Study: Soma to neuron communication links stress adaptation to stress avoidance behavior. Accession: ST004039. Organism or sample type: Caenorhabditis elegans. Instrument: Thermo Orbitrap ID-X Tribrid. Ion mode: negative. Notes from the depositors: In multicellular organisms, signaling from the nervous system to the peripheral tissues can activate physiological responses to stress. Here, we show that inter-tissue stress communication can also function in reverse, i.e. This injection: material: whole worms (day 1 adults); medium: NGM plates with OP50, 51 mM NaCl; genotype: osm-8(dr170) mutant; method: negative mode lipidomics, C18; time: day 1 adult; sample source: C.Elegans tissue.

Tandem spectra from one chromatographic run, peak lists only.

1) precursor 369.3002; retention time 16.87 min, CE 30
# m/e	relative abundance
59.014	63
84.014	33
99.008	39
309.712	30
341.041	34
369.296	100

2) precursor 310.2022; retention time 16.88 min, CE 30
# m/e	relative abundance
98.025	100
151.170	46
277.213	41
285.202	39

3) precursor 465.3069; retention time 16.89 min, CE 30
# m/e	relative abundance
59.014	100
86.783	16
110.194	13
244.604	14
307.133	16
405.287	20

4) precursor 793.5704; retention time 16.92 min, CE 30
# m/e	relative abundance
90.386	19
100.172	21
101.274	20
112.481	21
138.342	19
138.379	20
281.249	100
282.936	20
347.069	19

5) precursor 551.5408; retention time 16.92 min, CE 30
# m/e	relative abundance
61.988	33
87.009	14
159.004	14
180.118	14
209.050	15
551.548	100

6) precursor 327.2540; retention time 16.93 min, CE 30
# m/e	relative abundance
59.014	67
270.293	25
327.257	100

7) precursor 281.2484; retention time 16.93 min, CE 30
# m/e	relative abundance
281.141	1
281.183	1
281.248	100
281.330	1

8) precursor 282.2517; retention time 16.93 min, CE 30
# m/e	relative abundance
51.733	6
282.251	100

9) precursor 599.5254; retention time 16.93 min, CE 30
# m/e	relative abundance
106.505	89
557.128	100

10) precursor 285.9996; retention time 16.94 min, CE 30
# m/e	relative abundance
59.014	100
61.996	16
73.069	15
104.893	16
236.194	17

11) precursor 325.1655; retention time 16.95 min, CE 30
# m/e	relative abundance
59.014	63
61.033	66
325.168	100

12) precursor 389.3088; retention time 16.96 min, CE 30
# m/e	relative abundance
59.014	100
87.008	4
100.376	3
122.260	4
249.732	3

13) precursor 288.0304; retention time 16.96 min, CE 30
# m/e	relative abundance
59.014	100
185.964	4
203.973	12
227.973	13
228.980	4

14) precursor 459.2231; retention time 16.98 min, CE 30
# m/e	relative abundance
59.014	100
61.989	31
157.160	25
459.229	60

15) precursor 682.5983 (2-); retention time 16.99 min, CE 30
# m/e	relative abundance
209.072	2
284.263	3
309.317	2
355.712	2
380.354	3
622.577	100
622.707	5
623.579	16
979.516	2
1288.722	2

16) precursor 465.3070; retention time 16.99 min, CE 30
# m/e	relative abundance
59.014	100
61.989	19
243.015	13
405.285	39

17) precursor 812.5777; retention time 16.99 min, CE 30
# m/e	relative abundance
264.154	6
267.234	15
269.249	8
281.249	100
295.264	74
409.703	6
466.333	9
584.516	6
730.576	76

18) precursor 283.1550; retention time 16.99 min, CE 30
# m/e	relative abundance
201.026	100
283.159	80

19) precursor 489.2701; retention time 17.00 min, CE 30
# m/e	relative abundance
59.014	100
87.009	74
100.934	56
332.671	50

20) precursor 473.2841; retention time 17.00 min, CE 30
# m/e	relative abundance
59.014	43
87.009	11
114.884	8
149.171	9
473.281	100

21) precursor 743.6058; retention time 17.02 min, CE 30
# m/e	relative abundance
92.996	11
140.013	21
281.249	100
282.252	54
295.265	38
296.269	17
743.601	66

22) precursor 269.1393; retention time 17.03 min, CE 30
# m/e	relative abundance
85.386	100

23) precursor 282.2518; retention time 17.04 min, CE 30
# m/e	relative abundance
65.971	7
106.014	8
201.025	11
282.252	100

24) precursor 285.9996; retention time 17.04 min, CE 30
# m/e	relative abundance
59.014	100
73.076	14
217.253	15
233.815	17

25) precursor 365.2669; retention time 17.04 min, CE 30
# m/e	relative abundance
59.014	13
143.941	9
283.264	100
365.267	13

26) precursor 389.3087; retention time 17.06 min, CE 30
# m/e	relative abundance
55.617	3
59.014	100
66.653	3
73.425	3
87.009	5
112.502	3
118.476	3
119.382	3

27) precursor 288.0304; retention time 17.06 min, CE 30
# m/e	relative abundance
59.014	100
185.962	5
203.973	13
227.973	19
228.981	4

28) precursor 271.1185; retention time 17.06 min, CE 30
# m/e	relative abundance
59.014	39
59.946	27
271.120	100

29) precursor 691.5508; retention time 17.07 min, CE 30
# m/e	relative abundance
87.238	88
176.855	86
249.452	83
381.311	100
503.756	78

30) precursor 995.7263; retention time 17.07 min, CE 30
# m/e	relative abundance
110.638	5
150.610	4
180.312	3
300.258	3
541.433	3
995.729	100

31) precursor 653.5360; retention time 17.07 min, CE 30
# m/e	relative abundance
78.864	84
79.164	81
100.934	100
151.329	82
416.846	87

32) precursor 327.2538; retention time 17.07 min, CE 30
# m/e	relative abundance
56.008	33
59.014	100
95.869	31
240.095	34
327.257	68

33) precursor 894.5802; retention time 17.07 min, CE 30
# m/e	relative abundance
130.852	19
177.113	21
267.232	100
281.250	55
295.265	33
619.032	21
713.755	22
730.578	92

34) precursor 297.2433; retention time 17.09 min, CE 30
# m/e	relative abundance
121.030	9
297.243	100

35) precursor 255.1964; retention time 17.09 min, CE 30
# m/e	relative abundance
173.045	12
255.198	100

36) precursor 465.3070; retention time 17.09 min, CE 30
# m/e	relative abundance
59.014	100
87.009	13
405.286	35

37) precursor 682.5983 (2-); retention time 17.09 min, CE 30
# m/e	relative abundance
209.643	10
622.579	100

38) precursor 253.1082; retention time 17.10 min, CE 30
# m/e	relative abundance
53.075	24
85.976	21
151.076	27
209.154	100

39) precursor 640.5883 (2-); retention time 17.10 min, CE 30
# m/e	relative abundance
251.321	29
275.144	28
288.555	29
373.976	30
543.053	55
580.574	100

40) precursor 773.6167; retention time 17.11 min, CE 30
# m/e	relative abundance
101.954	3
140.012	46
196.038	5
281.249	100
282.252	76
282.290	4
283.264	8
284.270	4
295.265	23
296.267	15
297.279	11
298.284	4
309.280	24
310.283	19
311.295	28
312.298	23
313.301	3
508.338	4
509.347	5
773.610	74

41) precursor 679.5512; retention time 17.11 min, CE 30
# m/e	relative abundance
84.915	100
156.389	100
303.664	100
351.023	93

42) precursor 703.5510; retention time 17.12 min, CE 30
# m/e	relative abundance
355.005	82
617.395	100

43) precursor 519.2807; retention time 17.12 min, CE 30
# m/e	relative abundance
59.014	100
77.963	49
108.881	47
167.791	46
180.026	47
199.128	43

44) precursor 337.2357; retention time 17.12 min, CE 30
# m/e	relative abundance
187.771	20
224.769	22
255.202	21
255.232	100

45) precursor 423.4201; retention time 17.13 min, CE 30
# m/e	relative abundance
50.182	4
53.284	4
61.989	5
71.236	4
86.078	4
87.836	3
91.402	4
101.539	4
123.212	4
423.422	100

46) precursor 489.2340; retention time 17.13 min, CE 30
# m/e	relative abundance
59.014	100
235.876	47
347.951	52
433.663	56

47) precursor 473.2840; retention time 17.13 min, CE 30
# m/e	relative abundance
59.014	32
83.979	10
355.145	10
383.080	12
473.280	100

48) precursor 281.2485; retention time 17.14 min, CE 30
# m/e	relative abundance
281.141	1
281.183	1
281.248	100
281.330	1

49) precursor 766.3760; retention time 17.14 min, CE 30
# m/e	relative abundance
141.016	100
153.306	44
173.229	45
261.208	45
638.234	45

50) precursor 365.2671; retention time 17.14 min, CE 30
# m/e	relative abundance
50.048	15
201.024	16
270.951	15
283.265	100
365.265	25

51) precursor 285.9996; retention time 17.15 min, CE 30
# m/e	relative abundance
54.000	19
59.014	100

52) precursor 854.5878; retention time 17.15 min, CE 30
# m/e	relative abundance
140.012	4
220.177	3
231.089	3
269.096	3
281.249	100
282.250	6
295.264	12
308.948	3
309.281	7
311.296	33
480.450	4
603.913	3
772.591	29

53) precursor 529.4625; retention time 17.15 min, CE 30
# m/e	relative abundance
56.357	10
60.532	9
99.527	9
108.220	9
177.473	10
271.696	8
529.460	100

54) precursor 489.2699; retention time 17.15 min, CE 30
# m/e	relative abundance
59.014	100
87.009	68
368.438	52
489.275	60

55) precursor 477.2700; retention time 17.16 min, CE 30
# m/e	relative abundance
57.035	45
59.014	100
109.384	25
120.513	24
309.175	23

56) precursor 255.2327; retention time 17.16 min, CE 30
# m/e	relative abundance
255.123	1
255.161	1
255.198	7
255.233	100
255.259	2
255.287	1
255.303	1

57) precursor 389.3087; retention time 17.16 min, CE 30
# m/e	relative abundance
58.332	3
59.014	100
69.003	3
87.671	3
96.762	3
99.786	3
151.671	3
163.349	3

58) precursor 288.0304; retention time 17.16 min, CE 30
# m/e	relative abundance
59.014	100
185.962	6
203.973	11
227.973	14
228.980	4

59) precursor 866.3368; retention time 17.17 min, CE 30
# m/e	relative abundance
96.919	12
100.934	100
116.942	11
158.976	22
408.226	13
816.665	18

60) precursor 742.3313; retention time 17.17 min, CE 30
# m/e	relative abundance
140.012	2
281.249	100
295.264	52
446.305	2
460.319	4
464.314	4
478.330	9

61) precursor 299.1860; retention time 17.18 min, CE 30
# m/e	relative abundance
59.014	93
79.994	29
87.009	51
91.939	27
217.004	100
269.990	29
296.741	27

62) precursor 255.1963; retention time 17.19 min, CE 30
# m/e	relative abundance
142.949	7
255.198	100

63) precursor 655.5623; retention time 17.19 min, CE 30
# m/e	relative abundance
150.063	55
274.137	46
306.055	50
595.579	100
